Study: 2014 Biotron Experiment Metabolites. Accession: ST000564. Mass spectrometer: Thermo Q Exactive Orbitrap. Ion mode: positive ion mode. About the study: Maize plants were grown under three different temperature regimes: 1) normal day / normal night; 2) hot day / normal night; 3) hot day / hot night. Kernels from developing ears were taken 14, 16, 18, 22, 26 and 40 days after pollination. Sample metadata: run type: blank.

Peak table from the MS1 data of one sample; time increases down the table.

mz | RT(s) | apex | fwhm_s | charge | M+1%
249.1462 | 576 | 4.2e4 | 8 | - | -
202.1805 | 576 | 1.0e5 | 4 | - | -
111.0669 | 576 | 5.9e4 | 10 | - | -
205.1315 | 577 | 6.8e4 | 3 | - | -
83.0529 | 577 | 7.6e4 | 4 | - | -
220.1310 | 577 | 6.5e4 | 3 | - | -
239.1255 | 577 | 4.3e4 | 6 | - | -
70.0132 | 578 | 1.8e5 | 14 | - | -
218.2115 | 578 | 4.8e4 | 4 | - | -
83.0411 | 579 | 7.8e4 | 12 | - | -
94.5461 | 579 | 1.8e5 | 27 | - | -
102.0134 | 579 | 6.7e4 | 9 | - | -
102.0182 | 579 | 4.1e4 | 3 | - | -
90.0088 | 579 | 4.5e4 | 3 | - | -
99.0143 | 580 | 8.0e4 | 4 | - | -
112.5202 | 580 | 6.7e4 | 9 | - | -
102.0456 | 580 | 1.6e5 | 8 | - | -
186.0762 | 580 | 7.7e4 | 39 | - | -
207.1244 | 580 | 6.9e4 | 7 | - | -
82.0198 | 580 | 6.2e4 | 16 | - | -
111.0669 | 580 | 5.5e4 | 3 | - | -
122.5626 | 580 | 4.6e4 | 7 | - | -
130.1230 | 580 | 4.2e4 | 7 | - | -
126.0057 | 580 | 6.2e4 | 21 | - | -
110.0083 | 581 | 4.7e4 | 17 | - | -
109.9907 | 581 | 4.3e4 | 16 | - | -
249.1463 | 581 | 4.0e4 | 6 | - | -
122.5439 | 582 | 6.5e4 | 6 | - | -
90.0088 | 582 | 4.7e4 | 1 | - | -
200.1648 | 582 | 4.3e4 | 3 | - | -
82.5192 | 582 | 4.0e4 | 3 | - | -
91.0282 | 582 | 2.9e5 | 34 | - | -
222.1467 | 582 | 6.2e4 | 4 | - | -
138.0552 | 582 | 5.3e4 | 46 | - | -
128.0548 | 582 | 4.0e4 | 8 | - | -
122.5327 | 582 | 5.5e4 | 8 | - | -
242.1308 | 583 | 7.3e4 | 9 | - | -
91.5052 | 583 | 5.6e4 | 12 | - | -
109.0424 | 584 | 7.6e4 | 90 | - | -
204.0871 | 584 | 2.1e5 | 28 | - | -
147.0624 | 584 | 2.1e5 | 5 | - | -
99.0143 | 584 | 7.6e4 | 3 | - | -
125.0456 | 585 | 5.7e4 | 9 | - | -
102.0505 | 585 | 4.2e4 | 4 | - | -
90.0089 | 585 | 5.8e4 | 7 | - | -
82.0228 | 586 | 2.3e5 | 16 | - | -
73.5324 | 586 | 9.3e4 | 54 | - | -
91.0251 | 586 | 5.0e4 | 9 | - | -
265.1886 | 586 | 7.4e4 | 3 | - | -
123.5508 | 587 | 9.1e4 | 28 | - | -
112.5201 | 587 | 6.0e4 | 6 | - | -
161.0964 | 587 | 4.6e4 | 6 | - | -
180.0446 | 587 | 1.3e5 | 193 | - | -
83.5176 | 587 | 9.1e4 | 4 | - | -
243.2066 | 587 | 7.2e4 | 5 | - | -
337.1985 | 587 | 4.9e4 | 8 | - | -
83.0414 | 588 | 8.0e4 | 6 | - | -
83.0528 | 588 | 6.7e4 | 4 | - | -
122.5329 | 588 | 5.0e4 | 2 | - | -
220.1311 | 588 | 4.8e5 | 4 | 1 | 14
198.1489 | 588 | 2.3e5 | 4 | 1 | 12
137.5297 | 588 | 4.9e4 | 6 | - | -
123.0556 | 588 | 4.5e4 | 11 | - | -
168.0773 | 589 | 4.8e4 | 12 | - | -
111.0668 | 589 | 7.1e4 | 12 | - | -
293.1723 | 589 | 4.6e4 | 16 | - | -
411.0818 | 590 | 2.6e5 | 4 | 1 | 20
99.0143 | 590 | 7.5e4 | 1 | - | -
147.0624 | 590 | 3.0e5 | 13 | - | -
90.0089 | 590 | 4.6e4 | 4 | - | -
164.0672 | 590 | 4.1e4 | 13 | - | -
142.5054 | 590 | 4.0e4 | 3 | - | -
83.5174 | 591 | 8.2e4 | 2 | - | -
167.5757 | 591 | 2.4e5 | 14 | - | -
252.0908 | 591 | 5.5e4 | 13 | - | -
103.0344 | 591 | 5.3e4 | 7 | - | -
81.5184 | 591 | 2.5e5 | 2 | - | -
115.0507 | 591 | 4.3e4 | 12 | - | -
99.0143 | 592 | 7.7e4 | 2 | - | -
70.0132 | 592 | 1.7e5 | 13 | - | -
156.0680 | 592 | 7.0e4 | 12 | - | -
146.0602 | 592 | 4.8e4 | 7 | - | -
147.5642 | 593 | 5.1e4 | 11 | - | -
112.5202 | 593 | 4.6e4 | 2 | - | -
211.0968 | 593 | 1.3e5 | 4 | - | -
149.0600 | 593 | 1.0e5 | 5 | - | -
167.1182 | 594 | 1.9e5 | 6 | 1 | 10
166.0524 | 594 | 9.1e4 | 3 | - | -
91.0252 | 594 | 4.6e4 | 12 | - | -
217.0814 | 594 | 4.3e4 | 10 | - | -
249.1464 | 594 | 4.0e4 | 6 | - | -
122.5624 | 595 | 5.4e4 | 13 | - | -
90.0090 | 595 | 4.8e4 | 3 | - | -
122.5439 | 596 | 5.1e4 | 2 | - | -
82.0228 | 596 | 2.0e5 | 12 | - | -
265.1412 | 596 | 7.5e4 | 5 | - | -
111.0669 | 596 | 6.6e4 | 2 | - | -
83.0812 | 597 | 8.7e4 | 18 | - | -
83.0529 | 597 | 7.9e4 | 6 | - | -
215.1281 | 597 | 7.5e4 | 3 | - | -
123.0554 | 597 | 4.4e4 | 3 | - | -
112.5202 | 598 | 7.8e4 | 25 | - | -
109.1019 | 598 | 5.5e4 | 9 | - | -
90.5074 | 598 | 9.7e4 | 3 | - | -
102.0665 | 598 | 8.9e4 | 23 | - | -
162.0677 | 598 | 6.3e4 | 4 | - | -
83.0448 | 599 | 5.0e4 | 22 | - | -
156.0677 | 599 | 3.9e4 | 3 | - | -
111.5196 | 599 | 1.4e5 | 237 | - | -
173.1173 | 599 | 4.3e4 | 8 | - | -
182.5810 | 599 | 3.9e4 | 3 | - | -
102.0130 | 599 | 7.7e4 | 8 | - | -
90.5073 | 600 | 9.4e4 | 1 | - | -
83.5176 | 600 | 6.9e4 | 2 | - | -
111.0668 | 600 | 6.6e4 | 2 | - | -
83.0694 | 600 | 7.5e4 | 27 | - | -
102.0457 | 601 | 1.4e5 | 3 | - | -
118.0475 | 601 | 8.9e4 | 141 | - | -
83.0412 | 601 | 8.8e4 | 9 | - | -
99.0143 | 601 | 7.1e4 | 3 | - | -
122.5113 | 601 | 5.8e4 | 38 | - | -
122.5624 | 601 | 4.2e4 | 1 | - | -
102.0120 | 601 | 7.9e4 | 3 | - | -
171.1380 | 601 | 4.3e4 | 5 | - | -
70.0132 | 602 | 1.6e5 | 3 | - | -
83.0528 | 602 | 7.3e4 | 2 | - | -
101.0607 | 602 | 6.9e4 | 3 | - | -
122.5327 | 602 | 4.9e4 | 7 | - | -
83.0449 | 603 | 4.1e4 | 12 | - | -
131.5527 | 603 | 2.6e5 | 187 | - | -
130.5337 | 603 | 2.4e5 | 18 | - | -
114.5589 | 603 | 2.0e5 | 1 | - | -
99.0143 | 603 | 7.4e4 | 2 | - | -
447.2938 | 603 | 4.5e4 | 9 | - | -
111.0670 | 604 | 6.6e4 | 5 | - | -
102.0459 | 604 | 1.4e5 | 4 | - | -
99.0143 | 604 | 8.2e4 | 2 | - | -
70.0132 | 605 | 1.6e5 | 5 | - | -
342.2636 | 605 | 4.9e4 | 4 | - | -
91.0251 | 605 | 4.8e4 | 15 | - | -
442.3375 | 605 | 4.4e4 | 6 | - | -
102.0124 | 605 | 6.9e4 | 9 | - | -
110.0083 | 605 | 3.9e4 | 14 | - | -
83.5176 | 606 | 8.3e4 | 7 | - | -
152.0167 | 606 | 8.1e4 | 8 | - | -
83.0529 | 606 | 9.2e4 | 4 | - | -
90.0089 | 606 | 5.7e4 | 3 | - | -
83.0450 | 606 | 3.9e4 | 19 | - | -
89.0088 | 607 | 4.5e4 | 3 | - | -
129.5553 | 607 | 3.9e4 | 27 | - | -
123.0462 | 607 | 2.3e5 | 186 | - | -
143.0608 | 607 | 1.0e5 | 11 | - | -
90.5074 | 607 | 9.6e4 | 8 | - | -
242.1752 | 607 | 7.2e4 | 4 | - | -
125.0456 | 607 | 4.1e4 | 8 | - | -
264.1573 | 608 | 1.6e5 | 4 | - | -
145.0650 | 608 | 5.2e4 | 15 | - | -
238.1207 | 608 | 3.9e4 | 9 | - | -
200.1649 | 609 | 3.9e5 | 14 | 1 | 12
81.5183 | 609 | 2.6e5 | 1 | - | -
95.0446 | 609 | 2.3e5 | 258 | - | -
111.0669 | 609 | 7.1e4 | 7 | - | -
230.1750 | 609 | 2.4e5 | 4 | 1 | 12
99.0144 | 609 | 8.3e4 | 4 | - | -
102.0570 | 609 | 6.5e4 | 13 | - | -
123.0553 | 609 | 4.5e4 | 5 | - | -
94.5461 | 609 | 1.9e5 | 10 | - | -
103.0377 | 609 | 1.4e5 | 135 | - | -
252.1569 | 609 | 6.6e4 | 4 | - | -
132.0355 | 610 | 5.5e4 | 9 | - | -
119.0860 | 610 | 4.9e4 | 10 | - | -
220.9349 | 610 | 2.2e5 | 328 | - | -
169.1226 | 610 | 1.2e5 | 28 | - | -
212.1648 | 610 | 1.2e5 | 4 | - | -
73.5324 | 610 | 8.4e4 | 56 | - | -
102.0130 | 610 | 7.3e4 | 9 | - | -
245.9453 | 610 | 4.9e4 | 37 | - | -
133.1014 | 610 | 3.9e4 | 24 | - | -
104.5325 | 611 | 9.2e4 | 44 | - | -
99.0144 | 611 | 8.0e4 | 5 | - | -
191.1046 | 611 | 5.2e4 | 15 | - | -
102.0076 | 611 | 1.6e5 | 13 | - | -
94.5468 | 611 | 1.5e5 | 12 | - | -
82.0227 | 612 | 2.1e5 | 6 | - | -
102.0230 | 612 | 1.5e5 | 3 | - | -
238.1779 | 612 | 1.3e5 | 4 | 1 | 21
91.0282 | 612 | 2.6e5 | 12 | - | -
216.1962 | 612 | 2.2e5 | 4 | 1 | 14
83.5176 | 612 | 9.0e4 | 7 | - | -
109.5246 | 612 | 6.1e4 | 13 | - | -
102.0501 | 612 | 4.2e4 | 5 | - | -
123.0547 | 613 | 4.1e4 | 4 | - | -
122.5124 | 613 | 5.4e4 | 10 | - | -
102.0456 | 614 | 1.5e5 | 2 | - | -
90.5074 | 614 | 1.1e5 | 10 | - | -
151.1119 | 614 | 1.1e5 | 25 | - | -
83.0695 | 614 | 9.0e4 | 3 | - | -
122.5622 | 614 | 5.0e4 | 2 | - | -
90.0088 | 614 | 4.1e4 | 5 | - | -
81.5181 | 615 | 2.3e5 | 1 | - | -
